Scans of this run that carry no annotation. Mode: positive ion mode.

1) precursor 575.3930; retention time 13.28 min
95.0830:45 307.1626:68 318.0972:19 333.1812:20 344.2078:18 392.4063:33 422.2275:22 490.9766:100 517.3219:23 534.4808:20

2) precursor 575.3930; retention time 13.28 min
171.1027:29 219.1752:26 319.2323:35 329.1517:31 355.0790:26 393.2817:26 400.2079:31 420.4021:51 430.9659:35 459.3061:38 464.3199:33 506.5294:100 544.1963:31 557.4299:28

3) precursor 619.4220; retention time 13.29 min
151.1539:97 199.0100:63 287.1289:100

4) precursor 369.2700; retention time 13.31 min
80.0248:57 109.0267:55 137.0538:100 147.0535:45 165.0854:55 169.0810:55 205.0885:55 207.1001:45 221.0937:57 233.1832:43 243.2135:41 289.2120:55

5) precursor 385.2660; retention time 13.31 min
180.0813:45 209.1071:48 213.1634:100 247.0190:50 305.1152:50 385.2652:76

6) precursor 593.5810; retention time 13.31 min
217.1044:6 240.8729:7 309.3192:17 309.3332:20 310.3079:41 310.3187:100 310.3506:18 311.3132:15 327.3364:94 340.0033:8 368.3853:5 423.0466:5 466.8759:5 512.9506:6

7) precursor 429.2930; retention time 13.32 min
68.0239:60 142.0703:58 150.0614:58 163.0714:50 241.1221:63 246.1252:70 249.1469:48 280.1600:63 299.1466:50 313.1182:83 323.1822:48 358.0303:100 361.2627:48 419.9386:60

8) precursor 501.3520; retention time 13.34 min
95.0858:36 135.0790:29 137.0927:33 207.0866:36 277.1569:51 295.1653:100 295.1868:91 298.2873:27 313.0985:51 334.7849:30 413.1974:29 418.9969:29 443.2412:43 457.3322:49

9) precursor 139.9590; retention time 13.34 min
58.0344:3 62.9648:4 69.0350:11 80.9726:21 80.9948:3 98.0629:4 98.9645:4 98.9733:3 100.0765:100 110.0685:4 113.0641:3

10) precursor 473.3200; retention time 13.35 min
115.9641:95 205.0852:91 217.1095:100 219.0067:82 299.1679:91 446.2532:95

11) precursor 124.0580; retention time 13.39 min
59.0589:22 66.0351:43 77.0400:21 79.0544:30 80.0502:20 81.0510:28 83.0577:41 83.0670:100 107.0566:18 107.0671:35

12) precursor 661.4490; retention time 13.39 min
111.1164:16 195.0993:12 236.1298:17 297.0053:25 467.3669:12 489.3567:100 490.3549:16 493.2913:12 527.7914:23 531.3865:20 547.2108:12 547.3566:15 563.6705:25 643.5105:16

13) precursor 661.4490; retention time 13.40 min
109.1021:49 326.2165:46 383.2497:82 407.3476:51 467.3595:64 467.3799:67 467.4049:80 489.3515:97 489.3709:64 490.3495:56 490.3703:97 557.4670:69 627.3963:100 643.6025:87

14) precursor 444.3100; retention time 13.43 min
107.0834:36 119.0089:22 124.1279:100 147.0668:44 164.0815:22 209.0632:24 242.1167:22 264.1341:24 324.9748:23 341.0222:82 427.2819:21 436.8121:25 444.3058:21

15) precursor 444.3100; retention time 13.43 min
94.0387:55 94.0724:82 207.0194:76 227.0299:55 341.0190:70 430.2373:100

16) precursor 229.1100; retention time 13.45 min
103.9572:5 104.0470:5 107.0598:10 107.0662:10 107.0862:6 148.0844:100 155.0940:5 157.0734:5 161.1042:5 171.1225:10 172.0827:6 202.0819:5

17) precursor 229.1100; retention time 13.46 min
102.9511:5 109.1084:16 135.1013:9 136.1173:7 137.0950:5 143.0806:9 148.0856:100 171.0998:11 173.1064:6 189.1166:12 196.1199:6

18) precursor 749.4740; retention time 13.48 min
161.1247:5 301.0630:3 337.1882:4 389.2483:4 439.2597:5 570.4678:4 578.5499:3 589.4871:5 657.4888:8 687.6307:4 693.3546:3 703.4517:7 703.4766:5 749.4764:100

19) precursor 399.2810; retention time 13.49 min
97.0974:40 122.0950:56 171.0661:38 192.1074:100 208.0973:58 215.0332:44 231.0868:50 252.1348:92 315.1503:50 359.1321:38 385.8236:52 393.9579:58

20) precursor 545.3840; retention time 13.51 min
151.0932:100 163.0568:36 176.0069:36 230.1831:33 403.1490:60 454.2920:38 489.3217:38

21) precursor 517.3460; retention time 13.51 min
116.0514:61 135.0798:52 141.1248:44 145.1008:59 150.0614:47 159.1222:61 178.1008:81 194.0937:52 273.1098:49 281.0484:100 281.0575:53 291.9423:57

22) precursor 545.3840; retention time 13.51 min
89.0590:55 92.0572:73 133.0807:61 143.0862:67 147.1193:82 155.0573:61 177.0961:91 199.1746:76 472.2845:88 538.6298:55 543.3537:100

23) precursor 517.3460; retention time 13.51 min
137.0551:42 221.0861:44 281.0448:44 365.1703:100 458.1237:44 463.2661:53 501.0413:44

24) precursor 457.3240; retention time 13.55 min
77.0386:60 119.0841:35 133.0622:30 134.0679:33 135.0798:35 158.1203:100 175.0994:38 179.0574:63 291.7238:33 315.1666:38 315.1773:32 335.8295:40 341.3071:47 439.3167:37

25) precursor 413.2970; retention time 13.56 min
100.1167:79 181.1296:100 204.1434:92 229.1372:46 241.2203:69 245.0784:51 279.1547:77 295.0835:79 308.9543:51 313.1086:51 369.3076:97 396.1938:46 405.7751:67

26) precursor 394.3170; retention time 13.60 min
89.0613:53 107.0742:32 116.0589:35 134.0932:27 135.0946:33 195.1353:100 278.1991:32 300.1643:27 308.1497:27 319.1076:32 322.2407:30 335.8301:27 360.3063:65

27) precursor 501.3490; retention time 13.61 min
135.0798:50 159.1201:16 167.0563:18 201.0114:17 231.1332:16 277.1575:22 295.1821:100 322.9675:20

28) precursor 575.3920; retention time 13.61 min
81.0678:100 89.9118:86 109.1053:95 177.1125:95 224.1066:90 291.1375:100 419.1824:86 535.9731:95

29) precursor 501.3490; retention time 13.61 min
67.0490:13 133.0618:10 135.0793:11 135.0849:10 137.0779:10 165.0412:14 232.1056:16 241.0628:12 259.1781:12 281.0484:12 295.1735:86 319.1964:15 400.1211:12 501.3473:100

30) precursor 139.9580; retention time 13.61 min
58.0638:3 80.0620:6 80.9747:28 80.9814:4 82.0649:6 98.9797:7 98.9906:14 100.0756:100

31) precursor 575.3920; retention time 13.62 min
95.0919:51 99.1178:51 119.0897:68 215.1337:54 239.0942:89 261.0948:49 291.0998:59 376.3168:62 411.8183:65 459.2650:51 459.9332:100 513.3090:54 536.0726:54 557.3778:54

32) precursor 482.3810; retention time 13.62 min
89.0635:6 177.1191:8 198.1826:4 207.0540:5 219.1082:10 239.1550:8 283.1762:14 284.1852:7 315.1555:12 340.2881:4 441.3008:100 441.3310:9 442.3801:4 448.0702:6

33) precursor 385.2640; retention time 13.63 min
136.0462:24 160.9957:19 173.0943:28 222.1543:20 223.0889:18 256.2565:30 273.1282:100 274.1270:18 326.1152:26

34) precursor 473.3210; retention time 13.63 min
301.1070:45 333.1699:16 349.2078:18 399.2651:29 417.3789:18 446.3438:14 457.3803:12 473.3168:100

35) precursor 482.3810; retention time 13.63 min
89.0596:4 133.0830:6 133.0929:8 134.1011:4 155.0029:3 195.1155:3 225.1434:5 283.1723:15 283.1853:4 284.1790:5 441.3012:100 442.2859:4 442.3051:13 443.3145:4

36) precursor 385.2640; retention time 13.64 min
87.0469:60 174.0923:48 179.1053:45 181.0829:62 273.1230:43 283.1664:67 345.0117:86 367.0787:62 367.1875:100

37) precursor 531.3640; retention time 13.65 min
113.1401:45 186.0555:55 200.0377:100 225.1094:52 373.2881:48 485.1618:83 513.1219:85 515.3384:45

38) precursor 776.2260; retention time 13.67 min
281.0533:37 282.0598:9 297.0836:15 341.0151:8 341.0259:18 355.0709:72 356.0727:18 371.1019:100 372.1028:22 429.0899:35 430.0985:12 445.1195:21 445.1391:11 503.1149:11

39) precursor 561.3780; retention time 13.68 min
121.1018:8 151.0971:8 296.2990:8 419.1751:9 430.2554:8 517.2664:8 561.3863:100

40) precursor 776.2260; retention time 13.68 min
223.0624:11 281.0524:35 282.0511:5 297.0840:16 341.0168:10 355.0707:76 356.0743:15 371.1018:100 372.1027:20 429.0914:37 430.0887:9 445.1206:29 446.1230:15 503.1085:15

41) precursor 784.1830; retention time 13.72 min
74.0978:2 311.3354:1 344.0169:1 504.3014:2 588.4807:1 615.3155:1 634.6192:2 676.3823:1 691.8790:2 740.6141:1 748.6170:1 770.4877:1 784.1913:100

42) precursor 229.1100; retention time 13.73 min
72.0788:8 80.0564:10 98.0960:6 107.0606:34 119.0530:9 135.1147:6 148.0875:100 149.0851:20 153.0672:6 171.1108:7 171.1249:8 172.0998:6 172.1096:5 197.1011:6

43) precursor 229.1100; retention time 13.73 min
74.0926:4 80.0489:9 99.0884:5 104.0515:5 107.0686:6 135.1246:12 148.0872:100 148.0936:28 149.0799:12 172.0904:5 172.0967:13 173.1216:5 183.0860:5 212.0929:9

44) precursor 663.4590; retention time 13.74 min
325.2835:4 370.3718:6 390.3995:5 430.3304:5 442.8810:4 495.2620:6 495.2769:25 530.6165:6 551.3179:16 551.3499:6 552.3174:4 552.3387:15 608.4011:5 663.4669:100

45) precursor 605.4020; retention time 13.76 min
85.0794:53 121.0937:53 273.0960:53 289.0509:88 359.0056:53 381.1746:68 411.3054:85 438.2262:97 460.1541:100 567.5004:53

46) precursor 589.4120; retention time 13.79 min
95.0879:9 123.0878:13 152.1514:6 296.9534:6 307.2318:7 488.9222:6 502.4417:6 507.9385:6 589.4035:34 589.4204:100

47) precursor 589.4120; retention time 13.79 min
123.1194:75 173.1405:100 177.1066:68 203.1765:89 453.7501:86 530.4312:79

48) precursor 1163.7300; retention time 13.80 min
879.8104:56 1122.9890:100 1147.1184:56

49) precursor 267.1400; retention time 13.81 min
80.9730:9 83.0881:11 98.9835:100 98.9884:52 159.1114:4 223.9922:7 224.1404:5 226.1348:4 252.1482:5 252.1752:8 253.1630:6

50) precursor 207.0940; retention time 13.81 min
66.0348:5 83.0584:50 83.0667:12 84.0432:6 84.0617:5 120.9793:5 124.0881:56 124.9623:7 125.0851:10 148.0886:100 165.1104:11 165.1188:20 166.1171:5 190.1369:5

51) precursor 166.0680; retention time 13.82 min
53.0397:8 82.0655:6 83.0652:9 84.0498:14 107.0582:23 107.0681:11 120.0841:6 121.0285:7 121.0673:7 121.0921:7 123.0811:17 124.0844:50 124.0919:100 125.0876:6

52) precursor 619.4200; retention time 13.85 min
239.1424:100 567.3120:100

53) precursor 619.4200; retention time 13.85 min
133.0890:23 147.0505:100 163.1538:30 339.1328:23 339.1830:23 341.2020:29 353.2091:23 374.0652:25 461.5146:23 528.3766:32 556.4937:54 557.4398:28 574.2844:33 592.3411:27

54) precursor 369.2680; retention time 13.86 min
67.0610:100 164.0777:85 193.0880:62 215.0363:59 222.1172:68 223.2025:71 235.1291:71 257.1913:82 281.2048:74 310.1796:59 324.3412:71 328.9755:68 346.7045:79 357.1698:82

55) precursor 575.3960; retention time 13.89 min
90.0671:78 535.2592:100

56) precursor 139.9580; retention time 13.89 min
80.9719:18 80.9774:12 80.9816:10 93.0677:3 98.9925:4 100.0757:100

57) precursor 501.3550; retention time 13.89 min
135.0775:12 177.1151:17 258.2453:12 261.9193:21 277.1550:22 277.1824:27 281.0564:16 295.1762:100 316.2059:20 379.8043:24 398.9535:15 420.1382:16 443.2454:13 497.3673:18

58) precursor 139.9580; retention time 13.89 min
58.0300:12 69.0342:4 69.0382:8 80.9687:5 80.9751:6 82.0602:4 82.0669:5 85.0407:7 98.9831:4 100.0759:100 100.0848:16

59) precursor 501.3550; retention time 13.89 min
125.0594:36 135.0799:25 175.1168:24 243.0452:14 277.1471:9 277.1584:11 277.1696:19 281.0514:8 295.1760:100 306.1558:9 379.7851:9 379.7968:20

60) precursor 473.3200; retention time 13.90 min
88.0805:100 147.0627:100 299.1286:92 416.3055:75 446.2402:87 464.3503:83

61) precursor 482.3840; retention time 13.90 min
89.0573:19 89.0638:19 133.0859:46 133.0937:17 177.1118:12 199.1844:5 205.1684:12 217.0478:11 283.1691:18 409.2199:6 416.9571:6 441.2989:100 442.1923:6 442.2993:52

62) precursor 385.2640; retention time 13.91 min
229.1656:71 239.1931:64 256.2937:75 281.0994:86 282.1729:64 286.9145:71 368.2599:64 372.1077:100

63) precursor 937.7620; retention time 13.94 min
729.6939:6 830.9682:12 848.4250:15 937.7650:100

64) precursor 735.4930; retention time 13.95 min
74.1009:10 151.1492:5 201.0464:4 317.0327:4 422.3064:5 453.3923:4 457.2845:5 578.5200:4 645.4929:8 645.5109:5 689.4515:4 689.5196:16 735.4929:100

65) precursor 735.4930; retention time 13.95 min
301.0738:100 604.9434:74 667.5308:74 689.4844:74 689.5444:67

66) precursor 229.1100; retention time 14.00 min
93.0707:5 102.9557:4 107.0645:4 121.0824:12 131.0653:4 133.1001:4 141.0755:4 147.0900:5 148.0903:100 157.0963:5 169.0590:4 171.1237:4 172.0990:4 214.1432:7

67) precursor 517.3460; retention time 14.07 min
211.0565:95 265.2715:93 293.1852:50 326.9598:53 364.1788:53 370.1404:48 476.4180:100 515.0151:53

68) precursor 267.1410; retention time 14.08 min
80.9807:5 94.0398:15 95.0815:10 98.9836:100 98.9900:43 108.0823:5 157.0741:5 221.0788:5 224.1262:6 226.1636:5 237.1404:6 240.1687:5

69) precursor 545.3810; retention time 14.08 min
291.2332:26 464.1733:44 498.2876:100 528.2827:28

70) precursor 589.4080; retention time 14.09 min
304.3047:69 471.3679:77 533.2131:73 553.4457:100

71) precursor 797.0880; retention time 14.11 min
273.0930:6 283.3004:5 493.4028:6 547.4227:9 601.4286:4 762.5916:4 769.5079:7 797.0980:100

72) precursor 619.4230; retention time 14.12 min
123.0809:14 341.0698:13 397.6698:13 499.3463:17 619.4233:100

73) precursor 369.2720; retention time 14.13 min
89.0593:23 107.0818:23 137.0624:24 147.0682:21 148.1196:100 167.0887:29 193.0816:25 207.1090:39 207.1395:21 239.0866:24 265.0751:21 269.1120:29 369.2671:24

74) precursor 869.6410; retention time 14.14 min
99.0805:11 429.3282:9 545.2712:8 828.9616:11 829.9615:10 839.0867:37 843.8185:5 847.9811:9 849.1843:10 869.6448:100

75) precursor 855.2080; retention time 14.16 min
154.0954:2 344.2822:2 355.0577:2 357.0799:6 371.1010:2 373.1177:4 375.1017:2 431.0967:2 433.0774:5 522.1570:3 766.2064:2 773.9279:2 838.0462:3 855.2034:100

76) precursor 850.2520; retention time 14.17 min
281.0543:21 282.0589:10 297.0872:9 341.0273:11 355.0726:76 356.0688:19 371.1000:100 372.1020:12 430.0865:8 445.1052:9 445.1238:31 445.1376:11 446.1206:16 519.1422:13

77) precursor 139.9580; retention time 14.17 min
69.0318:10 70.0657:5 71.0475:5 80.9684:3 80.9774:13 98.0622:3 98.9857:24 100.0774:100 114.0414:3 124.0139:5

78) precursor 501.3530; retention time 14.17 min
135.0728:17 135.0834:30 165.0445:46 167.0589:23 275.1651:18 277.1584:35 277.1723:100 295.1736:48 295.1848:60 296.1730:17 296.1865:15 457.2538:17

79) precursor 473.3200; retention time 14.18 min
107.0861:70 134.1089:85 201.0502:49 218.1228:100 305.1511:47 429.3150:40 446.2428:85

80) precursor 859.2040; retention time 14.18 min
412.1029:3 441.2982:5 616.5012:1 677.4515:2 760.6010:2 813.6983:3 817.9898:1 843.8860:1 859.2061:100

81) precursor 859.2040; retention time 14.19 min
338.3400:1 441.2868:1 441.2980:3 442.3120:1 443.3009:2 461.3009:1 594.5884:1 625.0558:2 672.4681:1 742.4987:1 776.9539:1 859.2041:100

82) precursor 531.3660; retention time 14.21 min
270.2484:89 277.1571:64 299.2035:82 401.9954:64 402.2583:100

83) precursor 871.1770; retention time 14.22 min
395.1163:6 795.5254:5 830.7525:9 831.0104:5 855.6223:6 871.1838:100

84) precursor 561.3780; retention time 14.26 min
146.9990:9 241.1039:11 268.9789:12 421.3385:8 439.8110:9 474.9396:11 517.3283:9 561.3826:100

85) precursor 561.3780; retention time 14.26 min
163.0746:43 229.0884:61 237.1344:39 256.2679:43 291.1993:46 323.1403:61 327.1062:48 439.8066:41 533.3134:100

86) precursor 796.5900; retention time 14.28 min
234.1923:96 619.5367:92 759.5949:100 768.4765:85

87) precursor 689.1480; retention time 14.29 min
133.0786:58 133.0925:88 207.0344:63 221.0787:34 357.0635:100 360.0674:46 432.0927:98 433.0844:81 434.0973:41 445.8399:36 544.1475:39 548.4689:41 662.2580:42 662.4125:71

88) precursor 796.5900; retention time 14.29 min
485.9696:6 602.2650:9 609.7277:8 640.9238:7 642.4977:6 663.6191:6 751.4341:6 796.5890:100

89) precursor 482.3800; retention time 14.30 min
81.0743:8 89.0577:8 89.0627:6 172.0129:9 239.1490:4 315.1559:14 315.1732:5 393.2190:7 405.3715:7 441.2960:100 441.3138:20 442.2828:13 442.3012:20 442.3181:5

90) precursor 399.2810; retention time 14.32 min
88.0770:44 109.0263:67 179.0938:56 192.0987:57 193.1003:48 230.1297:59 236.7378:41 263.1586:61 265.1305:44 315.1685:44 318.1070:48 325.8078:50 339.1342:43 399.2773:100

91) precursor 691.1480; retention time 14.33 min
206.1375:5 206.2337:6 341.0879:6 353.8658:5 608.9637:6 646.6204:7 662.3971:5 691.1415:100

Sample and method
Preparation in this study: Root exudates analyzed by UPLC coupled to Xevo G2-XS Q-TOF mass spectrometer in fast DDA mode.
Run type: pooled QC
Title: CoverCrop RootExudates LCMS/MS DDA
Tags: cover crops
